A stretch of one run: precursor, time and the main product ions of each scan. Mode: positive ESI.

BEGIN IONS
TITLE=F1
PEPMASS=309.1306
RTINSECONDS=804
80.947 20
82.942 8
124.043 8
145.014 4
182.903 8
184.887 9
191.905 6
225.118 6
267.066 6
269.084 11
286.013 9
292.306 7
309.130 100
END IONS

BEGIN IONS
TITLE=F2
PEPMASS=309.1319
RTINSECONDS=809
80.951 9
138.904 12
140.907 14
185.084 5
186.043 6
189.089 11
210.111 10
251.169 6
256.015 9
261.977 8
266.963 12
268.306 8
270.267 7
309.132 100
END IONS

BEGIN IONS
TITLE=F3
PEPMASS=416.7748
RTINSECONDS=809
80.948 100
158.962 10
168.107 13
176.973 8
180.976 8
190.904 13
191.899 9
225.077 14
229.929 7
231.929 8
231.975 8
246.910 6
247.124 7
248.867 10
249.114 6
249.851 12
256.900 8
379.091 8
END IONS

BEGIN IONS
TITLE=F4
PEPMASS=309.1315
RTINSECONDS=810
82.943 11
90.975 11
125.131 7
140.043 7
178.902 12
203.119 6
222.124 11
233.187 9
238.872 11
242.839 9
251.185 5
261.927 8
262.922 12
265.159 8
301.256 6
307.163 8
309.133 100
END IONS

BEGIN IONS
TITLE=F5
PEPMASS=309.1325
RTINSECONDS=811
80.948 31
82.946 20
90.977 9
99.080 5
113.133 5
141.987 7
195.080 8
196.884 5
206.212 7
240.905 5
243.921 9
269.298 5
280.876 9
307.120 5
309.131 100
END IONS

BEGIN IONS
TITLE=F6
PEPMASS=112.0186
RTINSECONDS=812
81.002 4
84.946 6
88.006 12
89.002 6
97.011 100
97.128 2
98.009 32
99.010 7
106.015 77
107.011 23
108.957 2
109.020 27
110.018 20
END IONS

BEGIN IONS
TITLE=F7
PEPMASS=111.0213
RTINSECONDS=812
88.004 40
89.004 10
96.986 8
97.011 100
97.120 8
98.006 28
100.015 9
106.015 64
107.015 28
109.022 32
END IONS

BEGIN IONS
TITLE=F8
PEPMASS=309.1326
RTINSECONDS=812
80.948 13
90.978 10
104.996 5
111.119 8
177.114 6
214.123 6
223.125 8
242.850 6
242.919 5
247.127 7
251.127 5
252.874 5
255.132 7
270.139 10
278.874 6
288.846 7
293.275 7
309.129 100
END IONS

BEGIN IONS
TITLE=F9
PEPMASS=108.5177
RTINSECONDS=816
98.514 48
108.516 100
END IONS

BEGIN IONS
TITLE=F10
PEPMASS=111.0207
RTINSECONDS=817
76.936 7
88.005 33
89.003 9
97.010 100
98.001 6
100.012 12
105.951 5
106.018 47
107.010 7
109.017 9
111.022 25
END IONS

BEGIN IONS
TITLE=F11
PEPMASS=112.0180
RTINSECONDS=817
79.000 6
79.989 5
88.005 18
89.005 8
92.876 5
97.010 100
98.007 36
99.010 16
100.014 10
101.011 9
102.956 4
106.016 55
106.976 7
107.014 28
108.847 3
108.890 2
109.021 16
END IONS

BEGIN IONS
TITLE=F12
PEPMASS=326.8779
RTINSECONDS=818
90.976 27
158.967 100
179.146 13
190.902 24
208.911 19
211.073 14
215.890 24
224.111 13
233.898 23
235.894 18
243.890 13
245.880 12
261.893 69
279.906 50
297.112 20
299.179 14
303.922 12
325.206 12
END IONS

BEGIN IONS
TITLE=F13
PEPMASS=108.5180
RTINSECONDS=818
88.006 100
108.521 63
END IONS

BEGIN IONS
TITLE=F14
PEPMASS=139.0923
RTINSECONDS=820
84.066 25
97.074 23
98.069 28
116.973 38
122.044 30
136.125 17
139.089 100
END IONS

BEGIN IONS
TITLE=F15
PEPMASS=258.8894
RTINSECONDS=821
80.950 30
90.978 100
165.068 42
177.092 35
188.052 41
191.001 35
203.050 35
205.052 100
217.083 42
220.871 35
227.070 61
229.050 59
238.895 47
243.062 36
244.075 54
245.081 34
257.160 42
257.191 66
END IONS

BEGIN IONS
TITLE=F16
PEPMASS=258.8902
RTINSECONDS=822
90.977 100
137.115 24
161.060 19
179.147 16
187.038 18
197.140 23
200.116 20
201.053 16
202.062 16
205.047 21
217.050 19
218.050 18
229.051 61
230.051 18
243.066 30
252.946 17
257.135 17
257.165 30
END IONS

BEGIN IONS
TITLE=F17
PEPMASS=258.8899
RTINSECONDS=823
80.948 19
90.976 100
147.094 22
176.053 17
177.956 26
178.063 18
192.076 29
199.058 18
201.068 37
202.025 17
205.049 33
206.119 29
219.190 17
229.048 68
231.102 16
241.197 18
244.072 35
257.119 28
END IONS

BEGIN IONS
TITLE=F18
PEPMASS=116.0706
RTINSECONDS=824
74.936 15
92.945 10
95.953 9
110.965 8
116.069 100
END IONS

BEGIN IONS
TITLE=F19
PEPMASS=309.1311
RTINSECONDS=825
80.946 14
82.944 11
90.978 17
92.982 7
125.021 6
150.065 6
158.962 7
184.886 6
205.097 7
222.104 9
242.842 10
249.080 7
251.159 9
266.284 6
270.928 8
288.855 6
307.153 7
309.131 100
END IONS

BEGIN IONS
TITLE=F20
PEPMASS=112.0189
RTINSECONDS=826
79.003 6
86.060 7
88.005 19
89.003 29
89.074 11
91.008 7
97.011 100
98.009 42
99.009 8
99.037 10
100.013 23
102.944 8
105.955 7
106.016 87
107.013 40
109.019 43
110.015 24
END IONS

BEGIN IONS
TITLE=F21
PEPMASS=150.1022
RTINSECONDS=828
80.946 41
110.058 10
120.060 11
122.072 6
123.058 9
134.068 9
150.101 100
END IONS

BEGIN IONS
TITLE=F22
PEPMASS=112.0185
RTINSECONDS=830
88.003 45
89.003 11
94.895 8
96.045 10
97.010 100
98.007 49
98.048 6
99.017 16
102.958 11
106.017 52
107.011 46
108.025 7
108.083 18
110.018 41
END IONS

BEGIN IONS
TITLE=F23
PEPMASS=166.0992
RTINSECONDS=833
80.945 18
83.058 44
107.967 14
123.097 12
124.046 11
124.087 61
125.074 42
125.107 24
138.070 15
146.959 12
148.043 11
148.090 22
149.070 14
149.083 16
150.066 24
150.095 10
164.115 13
166.099 100
END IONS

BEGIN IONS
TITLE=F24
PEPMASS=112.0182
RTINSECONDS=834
88.005 23
89.003 10
90.912 9
94.063 7
96.907 3
96.972 3
97.011 100
98.009 13
101.012 12
106.014 47
107.012 18
108.866 4
109.019 17
END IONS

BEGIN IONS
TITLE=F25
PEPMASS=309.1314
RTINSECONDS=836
80.946 31
82.947 11
90.978 26
123.084 7
140.973 7
161.014 6
164.102 7
211.894 6
240.897 11
249.016 10
249.267 9
262.099 5
266.100 7
267.128 7
277.114 8
288.866 8
307.230 8
309.128 100
END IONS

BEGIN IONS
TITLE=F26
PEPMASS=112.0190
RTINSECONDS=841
88.004 7
88.977 5
89.003 12
97.011 100
98.009 24
100.015 5
100.102 5
101.009 8
106.015 39
107.014 16
108.894 3
109.013 17
110.016 16
112.015 3
END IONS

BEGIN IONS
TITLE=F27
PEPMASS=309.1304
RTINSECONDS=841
80.948 16
90.979 22
115.966 6
138.908 12
140.906 7
158.966 6
160.088 9
184.888 7
189.127 7
221.022 7
242.846 7
253.239 8
263.205 7
264.866 11
268.294 6
286.098 6
307.198 7
309.131 100
END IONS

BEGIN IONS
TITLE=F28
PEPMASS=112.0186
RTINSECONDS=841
79.999 8
83.051 7
88.006 23
89.003 16
89.088 8
93.003 9
94.066 8
97.010 44
98.005 10
101.967 9
102.958 6
103.855 10
106.015 100
107.013 49
108.012 11
109.019 31
110.082 14
112.015 8
END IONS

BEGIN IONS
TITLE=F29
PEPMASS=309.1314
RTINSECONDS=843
80.945 7
82.945 8
85.102 8
90.982 10
159.967 5
160.087 7
171.008 7
172.975 5
175.094 11
184.883 6
210.920 6
222.883 6
226.944 6
229.108 8
258.896 6
268.311 6
283.872 6
309.132 100
END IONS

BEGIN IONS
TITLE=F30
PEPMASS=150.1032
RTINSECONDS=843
80.927 7
80.947 8
82.945 6
83.063 8
109.078 7
111.017 7
121.090 8
124.049 7
132.080 6
133.077 14
133.929 5
139.976 8
150.106 100
END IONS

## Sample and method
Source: Citrus sinensis
Acquired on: maXis 4G
Preparation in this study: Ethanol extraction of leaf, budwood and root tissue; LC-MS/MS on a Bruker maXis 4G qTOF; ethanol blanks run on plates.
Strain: Temple scion
Genotype: rootstock Cleopatra Mandarin
Extract: ethanol
Setting: orchard grove
Material: Roots
Disease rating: 3
Study: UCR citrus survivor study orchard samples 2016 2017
